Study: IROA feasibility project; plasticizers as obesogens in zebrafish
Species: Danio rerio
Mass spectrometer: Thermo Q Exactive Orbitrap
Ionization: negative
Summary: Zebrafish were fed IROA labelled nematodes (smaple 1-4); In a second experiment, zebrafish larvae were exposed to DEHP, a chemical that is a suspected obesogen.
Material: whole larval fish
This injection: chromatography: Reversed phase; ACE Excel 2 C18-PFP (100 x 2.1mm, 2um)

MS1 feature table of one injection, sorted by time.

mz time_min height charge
134.047 0.05 7.7e4 -
123.020 0.05 6.8e4 -
165.906 0.06 1.5e5 -
90.009 0.06 9.4e4 -
162.982 0.06 3.8e4 -
118.993 0.06 3.5e4 -
96.020 0.06 3.5e4 -
123.902 0.06 1.5e5 -
165.041 0.06 1.4e5 -
116.928 0.06 1.3e5 -
125.900 0.06 9.1e4 -
84.951 0.06 5.3e4 -
129.976 0.06 3.8e4 -
82.040 0.06 2.5e4 -
248.960 0.06 1.2e5 -
404.845 0.06 1.2e5 -
164.957 0.06 1.1e5 -
472.835 0.06 9.7e4 -
207.918 0.06 8.6e4 -
248.888 0.06 7.8e4 -
140.986 0.06 5.3e4 -
133.910 0.06 4.9e4 -
168.875 0.06 4.6e4 -
316.873 0.06 4.5e4 -
128.960 0.06 4.4e4 -
167.871 0.06 3.9e4 -
256.920 0.06 3.7e4 -
124.886 0.06 3.3e4 -
89.024 0.06 3.3e4 -
316.948 0.06 3.2e4 -
230.882 0.06 2.9e4 -
250.884 0.06 2.8e4 -
257.919 0.06 2.6e4 -
148.919 0.07 1.5e5 -
476.775 0.07 1.4e5 -
147.939 0.07 1.4e5 -
376.850 0.07 1.4e5 -
318.798 0.07 1.2e5 -
335.861 0.07 1.2e5 -
203.937 0.07 1.1e5 -
482.790 0.07 1.1e5 -
178.904 0.07 9.4e4 -
92.919 0.07 9.4e4 -
340.834 0.07 8.6e4 -
300.831 0.07 8.4e4 -
194.924 0.07 7.9e4 -
174.865 0.07 7.6e4 -
177.900 0.07 7.6e4 -
100.953 0.07 7.0e4 -
99.949 0.07 7.0e4 -
212.916 0.07 6.3e4 -
134.915 0.07 6.3e4 -
386.841 0.07 6.3e4 -
340.855 0.07 5.4e4 -
325.833 0.07 4.9e4 -
104.929 0.07 4.5e4 -
194.906 0.07 4.4e4 -
130.875 0.07 4.3e4 -
90.933 0.07 3.6e4 -
238.915 0.07 3.5e4 -
159.947 0.07 3.5e4 -
162.933 0.07 3.3e4 -
100.933 0.07 3.1e4 -
94.916 0.07 3.0e4 -
120.939 0.07 2.7e4 -
118.943 0.07 2.7e4 -
196.885 0.07 2.7e4 -
157.931 0.07 2.4e4 -
150.916 0.07 2.3e4 -
137.910 0.07 2.2e4 -
198.895 0.07 2.2e4 -
150.982 0.07 2.0e4 -
111.020 0.07 1.5e5 -
114.019 0.07 1.4e5 -
98.024 0.07 1.1e5 -
123.020 0.07 1.0e5 -
152.046 0.07 9.3e4 -
116.035 0.07 8.4e4 -
92.025 0.07 7.2e4 -
95.025 0.07 7.2e4 -
127.051 0.07 6.5e4 -
231.932 0.07 6.5e4 -
238.891 0.07 6.4e4 -
153.030 0.07 4.8e4 -
110.025 0.07 4.6e4 -
78.958 0.07 4.4e4 -
207.931 0.07 4.3e4 -
186.933 0.07 4.0e4 -
109.004 0.07 3.9e4 -
115.015 0.07 3.2e4 -
318.871 0.07 2.8e4 -
91.030 0.07 2.7e4 -
145.931 0.07 2.5e4 -
226.928 0.07 2.2e4 -
237.898 0.07 2.2e4 -
82.029 0.07 2.0e4 -
322.898 0.08 1.5e5 -
178.884 0.08 1.2e5 -
173.926 0.08 1.2e5 -
75.008 0.08 9.2e4 -
112.004 0.08 8.7e4 -
124.028 0.08 8.5e4 -
129.936 0.08 8.3e4 -
160.918 0.08 8.2e4 -
102.019 0.08 7.5e4 -
229.915 0.08 6.3e4 -
97.040 0.08 5.8e4 -
344.881 0.08 4.3e4 -
109.986 0.08 3.4e4 -
99.926 0.08 2.6e4 -
231.894 0.08 2.5e4 -
171.910 0.08 9.6e4 -
148.025 0.08 8.3e4 -
227.900 0.08 6.6e4 1
115.999 0.08 5.6e4 -
88.901 0.08 4.0e4 -
254.884 0.08 3.0e4 -
243.895 0.08 2.9e4 -
158.009 0.08 2.6e4 -
305.941 0.08 1.9e4 -
207.836 0.08 3.1e4 -
115.051 0.09 3.9e4 -
199.981 0.09 3.7e4 -
205.840 0.09 3.5e4 -
87.019 0.09 1.9e4 -
255.822 0.10 3.1e4 -
154.898 0.10 2.7e4 -
197.807 0.10 1.0e5 -
195.811 0.10 9.7e4 -
199.805 0.10 5.2e4 -
261.951 0.10 1.9e4 -
92.025 0.10 1.1e5 -
231.956 0.10 2.2e4 -
257.819 0.11 3.3e4 -
132.030 0.11 1.0e5 -
136.932 0.11 3.9e4 -
149.009 0.11 3.7e4 -
92.928 0.12 2.5e4 -
82.971 0.12 2.5e4 -
89.075 0.12 1.1e5 -
146.946 0.12 9.5e4 -
80.974 0.12 6.0e4 -
128.035 0.12 2.7e4 -
78.958 0.12 2.1e4 -
88.899 0.12 1.0e5 -
127.999 0.12 2.5e4 -
89.077 0.13 3.6e4 -
92.025 0.13 1.3e5 1
100.988 0.14 5.2e4 -
252.907 0.14 2.0e4 -
201.015 0.14 2.2e4 -
92.025 0.15 1.4e5 -
211.981 0.15 3.3e4 -
103.014 0.16 9.1e4 -
138.031 0.16 7.1e4 -
137.981 0.16 2.8e4 -
97.004 0.16 2.6e4 -
198.894 0.18 2.0e4 -
88.965 0.18 1.2e5 -
100.988 0.19 5.3e4 -
78.958 0.20 2.1e4 -
89.075 0.21 1.4e5 -
176.936 0.21 9.1e4 -
88.901 0.21 9.9e4 -
259.876 0.22 2.9e4 -
88.899 0.23 1.3e5 -
92.025 0.23 9.6e4 -
100.988 0.23 4.6e4 -
238.877 0.23 2.2e4 -
89.076 0.24 1.4e5 -
100.988 0.26 4.7e4 -
221.941 0.26 2.7e4 -
224.963 0.27 3.2e4 -
100.988 0.29 4.9e4 -
82.971 0.30 2.0e4 -
312.942 0.31 1.5e5 -
418.904 0.31 9.0e4 -
100.988 0.31 5.1e4 -
219.893 0.31 1.9e4 -
198.936 0.31 1.4e5 -
199.981 0.31 1.9e4 -
88.901 0.32 8.1e4 -
189.999 0.32 2.2e4 -
88.965 0.33 1.2e5 -
93.008 0.33 2.7e4 -
144.975 0.35 2.3e4 -
89.075 0.35 1.0e5 -
88.899 0.35 8.7e4 -
100.988 0.35 4.2e4 -
184.970 0.35 2.7e4 -
100.988 0.36 6.0e4 -
112.999 0.37 7.4e4 -
89.075 0.37 1.3e5 -
88.965 0.37 1.2e5 -
134.994 0.37 8.5e4 -
172.970 0.37 3.1e4 -
88.901 0.37 7.5e4 -
112.989 0.37 2.3e4 -
178.957 0.38 2.7e4 -
128.980 0.40 7.3e4 -
92.025 0.40 4.5e4 -
268.953 0.40 3.0e4 -
87.008 0.42 4.5e4 -
256.902 0.43 2.1e4 -
157.979 0.43 2.0e4 -
424.921 0.43 4.0e4 -
208.947 0.43 2.8e4 -
374.911 0.43 2.0e4 -
88.899 0.44 1.2e5 -
138.965 0.44 3.5e4 -
111.973 0.44 2.4e4 -
78.958 0.44 2.2e4 -
88.901 0.44 1.1e5 -
118.987 0.44 3.2e4 -
89.076 0.45 1.2e5 -
120.002 0.45 1.9e4 -
186.965 0.45 7.7e4 -
100.988 0.46 5.5e4 -
196.921 0.46 5.4e4 -
238.877 0.47 2.0e4 -
178.984 0.47 8.7e4 -
89.010 0.47 1.3e5 -
133.014 0.47 3.8e4 -
96.960 0.48 5.9e4 -
312.895 0.48 2.6e4 -
88.966 0.48 1.3e5 -
278.980 0.48 2.1e4 -
100.985 0.49 2.1e4 -
308.915 0.49 2.0e4 -
530.878 0.49 2.5e4 -
111.020 0.50 1.9e4 -
344.880 0.51 1.9e4 -
127.999 0.52 1.9e4 -
340.937 0.52 2.0e4 -
84.990 0.53 1.1e5 -
246.944 0.54 2.8e4 -
117.986 0.54 1.0e5 -
148.954 0.54 3.8e4 -
89.024 0.55 3.2e4 -
426.895 0.55 2.0e4 -
197.807 0.56 1.1e5 -
230.936 0.56 8.8e4 -
232.974 0.56 7.4e4 -
100.988 0.56 5.7e4 -
298.916 0.56 5.5e4 -
199.805 0.56 5.4e4 -
190.941 0.56 4.3e4 -
132.995 0.56 3.6e4 -
278.980 0.56 3.5e4 -
218.969 0.56 3.4e4 -
130.956 0.56 2.3e4 -
122.988 0.56 2.3e4 -
216.954 0.56 1.9e4 -
231.978 0.56 1.9e4 -
148.967 0.56 1.4e5 -
204.957 0.56 1.1e5 -
195.811 0.56 8.9e4 -
314.918 0.56 8.0e4 -
205.840 0.56 6.4e4 -
207.836 0.56 6.4e4 -
204.980 0.56 6.2e4 -
164.963 0.56 5.4e4 -
270.928 0.56 4.1e4 -
166.933 0.56 2.6e4 -
125.873 0.56 2.6e4 -
210.961 0.56 2.2e4 -
209.834 0.56 2.2e4 -
213.957 0.56 2.1e4 -
203.983 0.56 1.9e4 -
160.842 0.56 1.5e5 -
162.839 0.56 1.3e5 -
88.965 0.56 1.2e5 -
164.836 0.56 4.3e4 -
238.957 0.56 3.8e4 -
106.993 0.56 2.6e4 -
168.949 0.57 6.1e4 -
194.989 0.57 4.0e4 -
222.985 0.57 3.9e4 -
420.878 0.57 2.9e4 -
328.908 0.57 2.3e4 -
134.988 0.57 6.1e4 -
210.950 0.57 5.7e4 -
196.944 0.57 5.5e4 -
332.900 0.57 4.8e4 -
173.831 0.57 3.5e4 -
170.871 0.57 2.7e4 -
316.922 0.57 2.1e4 -
126.881 0.57 2.0e4 -
252.996 0.57 1.9e4 -
264.962 0.57 1.1e5 1
252.946 0.57 7.1e4 -
236.968 0.57 6.1e4 -
228.948 0.57 4.2e4 -
366.902 0.57 2.9e4 -
410.900 0.57 2.5e4 -
280.940 0.58 1.4e5 -
201.953 0.58 8.8e4 -
278.925 0.58 3.7e4 -
446.883 0.58 3.5e4 -
360.913 0.58 3.4e4 -
174.713 0.58 2.4e4 -
321.903 0.58 2.4e4 -
478.874 0.58 1.9e4 -
164.944 0.58 1.8e4 -
318.943 0.58 7.8e4 1
354.908 0.58 7.8e4 1
340.947 0.58 3.5e4 -
175.197 0.58 3.4e4 -
348.916 0.58 3.1e4 -
159.187 0.58 2.5e4 -
317.942 0.58 2.3e4 -
385.877 0.58 2.3e4 -
396.917 0.58 1.9e4 -
137.873 0.58 1.9e4 -
322.941 0.58 1.9e4 -
244.964 0.58 1.1e5 -
128.968 0.58 1.1e5 1
373.892 0.58 6.9e4 2
136.932 0.58 5.4e4 -
280.921 0.58 3.7e4 -
406.911 0.58 3.6e4 -
317.910 0.58 3.5e4 -
300.882 0.58 3.1e4 -
336.953 0.58 2.9e4 -
108.989 0.58 2.9e4 -
394.922 0.58 2.9e4 -
161.948 0.58 2.8e4 -
279.909 0.58 2.7e4 -
192.939 0.58 2.7e4 -
552.852 0.58 2.4e4 -
382.905 0.58 2.3e4 -
268.928 0.58 2.2e4 -
462.863 0.58 2.1e4 -
620.850 0.58 2.1e4 -
430.871 0.58 1.8e4 -
150.963 0.59 1.5e5 -
307.928 0.59 1.3e5 -
202.950 0.59 1.1e5 -
532.875 0.59 1.1e5 1
386.940 0.59 1.0e5 1
254.942 0.59 9.8e4 -
508.887 0.59 8.5e4 1
240.896 0.59 7.9e4 -
564.830 0.59 7.3e4 -
196.907 0.59 5.9e4 -
502.862 0.59 5.7e4 -
292.929 0.59 5.5e4 -
293.902 0.59 5.5e4 -
219.926 0.59 5.0e4 -
392.892 0.59 4.7e4 -
184.858 0.59 4.5e4 -
470.906 0.59 4.4e4 1
310.917 0.59 4.4e4 -
329.893 0.59 4.2e4 -
245.965 0.59 4.2e4 -
291.886 0.59 3.9e4 -
636.831 0.59 3.8e4 -
328.878 0.59 3.6e4 -
312.902 0.59 3.6e4 -
437.866 0.59 3.5e4 2
261.951 0.59 3.4e4 -
326.755 0.59 3.4e4 -
352.931 0.59 3.3e4 -
350.911 0.59 2.8e4 -
86.993 0.59 2.7e4 -
338.931 0.59 2.5e4 -
184.958 0.59 2.4e4 -
522.851 0.59 2.3e4 -
314.901 0.59 2.3e4 -
395.878 0.59 2.3e4 -
485.865 0.59 2.2e4 -
504.883 0.59 2.1e4 -
480.873 0.59 2.1e4 -
450.844 0.59 2.0e4 -
211.937 0.59 2.0e4 -
356.923 0.59 1.5e5 -
292.946 0.59 1.5e5 -
400.901 0.59 1.5e5 1
524.862 0.59 1.4e5 -
432.855 0.59 1.2e5 1
414.863 0.59 8.9e4 1
294.884 0.59 8.8e4 -
486.884 0.59 8.5e4 1
530.862 0.59 7.5e4 1
264.925 0.59 7.4e4 2
235.904 0.59 5.4e4 -
144.904 0.59 5.0e4 -
226.928 0.59 5.0e4 -
516.896 0.59 4.7e4 1
228.923 0.59 4.7e4 -
283.897 0.59 4.6e4 -
349.883 0.59 3.8e4 -
110.943 0.59 3.8e4 -
336.885 0.59 3.8e4 -
389.869 0.59 3.7e4 -
352.892 0.59 3.6e4 -
244.892 0.59 3.3e4 -
188.894 0.59 3.2e4 -
236.911 0.59 3.1e4 -
616.838 0.59 3.0e4 -
